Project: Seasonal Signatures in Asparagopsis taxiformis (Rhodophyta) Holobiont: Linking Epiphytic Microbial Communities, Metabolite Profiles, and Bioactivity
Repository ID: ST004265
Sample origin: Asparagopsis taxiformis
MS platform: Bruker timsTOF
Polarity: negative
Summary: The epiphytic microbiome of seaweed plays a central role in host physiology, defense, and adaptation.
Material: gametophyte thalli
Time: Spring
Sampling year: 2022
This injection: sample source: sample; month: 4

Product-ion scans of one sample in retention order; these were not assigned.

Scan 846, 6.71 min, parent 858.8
126.9 (100)

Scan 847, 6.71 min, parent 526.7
126.9 (100), 214.8 (10)

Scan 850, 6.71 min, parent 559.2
126.9 (9), 396.2 (7), 486.2 (11), 487.2 (19), 488.2 (6), 559.2 (100)

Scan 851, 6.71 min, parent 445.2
127.0 (33), 267.2 (17), 283.2 (26), 321.2 (89), 327.2 (18), 339.2 (100), 340.2 (17), 355.2 (29), 385.2 (20), 427.2 (18)

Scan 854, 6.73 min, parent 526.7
126.9 (100), 378.9 (16)

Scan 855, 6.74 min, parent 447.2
126.9 (21), 127.0 (100), 179.0 (16), 321.2 (12), 322.2 (26), 339.2 (19), 340.2 (9), 341.2 (15), 355.2 (10), 357.2 (10)

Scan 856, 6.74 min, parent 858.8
126.9 (100)

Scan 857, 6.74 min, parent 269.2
269.2 (100)

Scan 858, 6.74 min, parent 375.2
126.9 (100)

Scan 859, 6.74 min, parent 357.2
252.7 (100)

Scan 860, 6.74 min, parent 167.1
111.1 (100)

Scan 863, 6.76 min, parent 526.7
126.9 (100), 159.0 (15), 399.2 (11)

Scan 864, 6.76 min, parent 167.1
167.1 (100)

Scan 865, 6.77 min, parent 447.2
126.9 (15), 127.0 (100), 321.2 (16), 339.2 (14), 340.2 (21), 341.2 (11), 358.2 (13), 375.2 (15), 381.2 (10), 391.2 (10)

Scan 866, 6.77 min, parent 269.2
225.2 (15), 269.2 (100)

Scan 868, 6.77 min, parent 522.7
126.9 (100), 210.9 (55), 293.8 (55)

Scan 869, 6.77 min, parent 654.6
126.9 (100)

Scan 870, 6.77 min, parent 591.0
126.9 (100)

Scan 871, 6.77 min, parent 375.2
126.9 (100), 218.9 (69)

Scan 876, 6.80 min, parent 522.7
126.9 (100), 158.8 (48), 285.0 (45), 362.9 (51)

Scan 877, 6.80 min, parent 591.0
126.9 (100)

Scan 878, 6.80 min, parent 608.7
126.9 (100), 182.8 (20)

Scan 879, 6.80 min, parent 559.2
126.9 (3), 368.7 (2), 377.2 (2), 395.2 (10), 443.2 (2), 486.2 (2), 487.2 (15), 559.2 (3), 559.2 (100)

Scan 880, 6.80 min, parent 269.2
225.2 (38), 269.2 (100)

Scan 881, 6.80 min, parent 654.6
126.9 (100)

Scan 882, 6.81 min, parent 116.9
116.9 (100)

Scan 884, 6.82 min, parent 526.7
126.9 (100), 162.8 (29), 283.0 (25), 285.0 (22), 287.0 (43), 292.8 (32), 346.9 (35), 364.9 (44), 365.9 (25), 366.9 (36)

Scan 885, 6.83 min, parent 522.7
126.9 (100), 203.0 (73), 284.0 (55), 285.0 (51), 444.2 (60)

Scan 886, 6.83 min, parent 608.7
126.9 (100)

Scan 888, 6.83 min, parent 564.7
126.9 (100), 402.7 (55)

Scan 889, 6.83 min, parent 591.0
126.9 (100)

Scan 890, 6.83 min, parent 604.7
126.9 (100)

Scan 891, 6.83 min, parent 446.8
127.0 (100), 128.0 (27), 144.0 (27), 224.9 (31), 268.2 (34), 339.2 (26)

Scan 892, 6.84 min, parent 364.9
305.2 (100), 365.2 (95)

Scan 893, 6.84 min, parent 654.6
126.9 (100)

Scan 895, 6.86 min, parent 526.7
126.9 (100), 133.1 (29), 160.8 (69), 175.0 (30), 203.0 (32), 250.8 (31), 257.0 (21), 283.0 (50), 294.8 (27), 362.9 (28)

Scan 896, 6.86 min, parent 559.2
126.9 (5), 395.2 (4), 396.2 (3), 396.2 (3), 486.2 (4), 487.2 (19), 488.2 (3), 513.8 (3), 559.2 (100)

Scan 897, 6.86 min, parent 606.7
126.9 (100), 178.9 (23)

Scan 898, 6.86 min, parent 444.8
126.9 (100), 257.2 (48), 321.2 (80), 339.2 (84)

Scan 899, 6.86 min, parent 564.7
126.9 (100), 359.8 (34), 427.2 (35)

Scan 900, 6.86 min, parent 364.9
365.2 (100)

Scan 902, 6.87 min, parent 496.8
126.9 (100), 279.9 (58), 335.0 (74), 337.0 (53), 376.9 (51), 416.9 (60), 496.8 (72)

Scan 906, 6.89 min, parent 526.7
126.9 (100), 160.8 (60), 172.8 (33), 229.0 (31), 283.0 (55), 285.0 (36), 362.9 (33)

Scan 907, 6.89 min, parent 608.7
126.9 (100), 180.8 (33)

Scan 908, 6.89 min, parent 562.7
116.9 (89), 126.9 (100), 239.9 (37), 320.8 (31), 561.2 (60)

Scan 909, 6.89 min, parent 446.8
126.9 (43), 127.0 (57), 321.2 (100), 339.2 (38)

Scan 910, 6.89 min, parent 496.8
199.0 (86), 280.9 (71), 291.0 (63), 337.0 (68), 360.9 (76), 374.9 (92), 376.9 (95), 416.9 (63), 496.8 (100)

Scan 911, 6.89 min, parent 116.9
100.9 (100)

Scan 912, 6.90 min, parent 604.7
126.9 (100)

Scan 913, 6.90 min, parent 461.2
115.0 (15), 115.0 (17), 126.9 (52), 129.0 (100), 183.0 (17), 401.2 (20)

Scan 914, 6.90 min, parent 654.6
126.9 (100)

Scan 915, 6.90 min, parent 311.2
183.0 (17), 311.2 (100)

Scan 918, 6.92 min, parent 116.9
116.9 (100)

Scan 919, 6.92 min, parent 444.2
125.0 (64), 126.9 (78), 348.2 (100), 351.2 (64), 355.2 (60), 399.2 (60)

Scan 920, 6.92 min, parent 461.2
103.0 (19), 126.9 (100), 127.0 (18), 129.0 (48), 443.2 (26)

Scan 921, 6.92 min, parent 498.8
115.0 (81), 126.9 (83), 259.1 (77), 279.9 (94), 360.8 (90), 360.9 (88), 362.9 (100), 416.9 (73)

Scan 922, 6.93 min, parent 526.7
126.9 (100), 285.0 (65), 287.0 (50), 364.9 (51), 367.9 (47)

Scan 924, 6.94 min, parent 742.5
126.9 (84), 214.8 (53), 216.8 (95), 218.8 (38), 276.8 (100), 296.9 (31), 330.0 (32), 373.8 (32), 456.8 (45), 498.8 (36)

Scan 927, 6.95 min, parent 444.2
240.9 (70), 348.2 (75), 355.2 (92), 363.2 (100), 372.9 (91)

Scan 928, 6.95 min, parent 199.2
116.9 (24), 199.2 (100)

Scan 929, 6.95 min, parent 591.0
126.9 (100)

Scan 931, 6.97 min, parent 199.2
181.2 (6), 199.2 (100)

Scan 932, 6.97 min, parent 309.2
309.2 (100)

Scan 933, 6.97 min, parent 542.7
126.9 (100), 160.8 (19)

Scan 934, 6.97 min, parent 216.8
172.8 (100)

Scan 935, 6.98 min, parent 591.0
126.9 (100)

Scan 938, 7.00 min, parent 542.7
126.9 (100)

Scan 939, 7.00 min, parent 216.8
113.0 (49), 126.9 (48), 172.8 (100)

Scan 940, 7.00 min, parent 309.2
309.2 (100)

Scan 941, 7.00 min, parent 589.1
126.9 (100)

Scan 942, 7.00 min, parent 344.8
126.9 (100), 344.8 (31)

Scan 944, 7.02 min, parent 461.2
126.9 (25), 127.0 (53), 129.0 (26), 195.1 (13), 271.2 (17), 299.2 (16), 315.2 (23), 351.2 (13), 443.2 (30), 461.2 (100)

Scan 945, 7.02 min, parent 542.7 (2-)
126.9 (100), 160.8 (19), 177.0 (24), 378.9 (21), 380.9 (21), 461.2 (21), 483.2 (27), 497.2 (31), 541.1 (20), 925.2 (22)

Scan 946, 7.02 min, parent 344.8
126.9 (100), 344.8 (42)

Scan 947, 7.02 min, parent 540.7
126.9 (100), 384.2 (24)

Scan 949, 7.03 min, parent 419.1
126.9 (100), 341.3 (7)

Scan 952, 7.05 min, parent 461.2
126.9 (22), 127.0 (53), 129.0 (18), 297.2 (20), 298.2 (17), 315.2 (22), 367.2 (26), 443.2 (35), 461.2 (20), 461.2 (100)

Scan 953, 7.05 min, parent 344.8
126.9 (100), 239.2 (10), 344.8 (40)

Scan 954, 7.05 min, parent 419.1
126.9 (100)

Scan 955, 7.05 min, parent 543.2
126.9 (41), 216.8 (10), 358.8 (14), 471.2 (14), 543.2 (100)

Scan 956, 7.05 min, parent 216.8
172.8 (100), 174.8 (58)

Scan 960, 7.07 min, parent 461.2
126.9 (27), 127.0 (20), 297.2 (14), 315.2 (48), 367.2 (12), 397.2 (13), 399.2 (16), 417.2 (9), 443.2 (9), 461.2 (100)

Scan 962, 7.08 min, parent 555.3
126.9 (27), 555.3 (100)

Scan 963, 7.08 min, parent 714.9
126.9 (100)

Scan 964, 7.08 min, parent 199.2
181.2 (3), 199.2 (100)

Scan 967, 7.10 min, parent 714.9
126.9 (100)

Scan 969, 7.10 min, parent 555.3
126.9 (55), 555.3 (100)

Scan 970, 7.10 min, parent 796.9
126.9 (100), 182.8 (4), 186.0 (4), 208.9 (5), 276.8 (9), 350.7 (3), 698.5 (3)

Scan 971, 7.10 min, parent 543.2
126.9 (30), 379.2 (14), 437.2 (18), 472.2 (15), 543.2 (100)

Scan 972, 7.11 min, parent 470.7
126.9 (70), 378.0 (35), 470.7 (100)

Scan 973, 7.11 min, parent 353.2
353.2 (100)

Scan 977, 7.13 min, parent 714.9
126.9 (100)

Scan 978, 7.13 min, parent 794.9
126.9 (100), 246.8 (5), 512.8 (4)

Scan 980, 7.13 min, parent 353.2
353.2 (100)

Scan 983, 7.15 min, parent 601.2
126.9 (59), 395.2 (9), 487.2 (20), 488.2 (8), 601.2 (100)

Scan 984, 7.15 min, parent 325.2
325.2 (100)

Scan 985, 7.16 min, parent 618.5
126.9 (100), 170.8 (24), 444.0 (17)

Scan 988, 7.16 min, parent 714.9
126.9 (100)

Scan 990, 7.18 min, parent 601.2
126.9 (74), 487.2 (13), 487.2 (15), 488.2 (8), 601.2 (100)

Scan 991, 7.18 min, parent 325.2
183.0 (14), 325.2 (100)
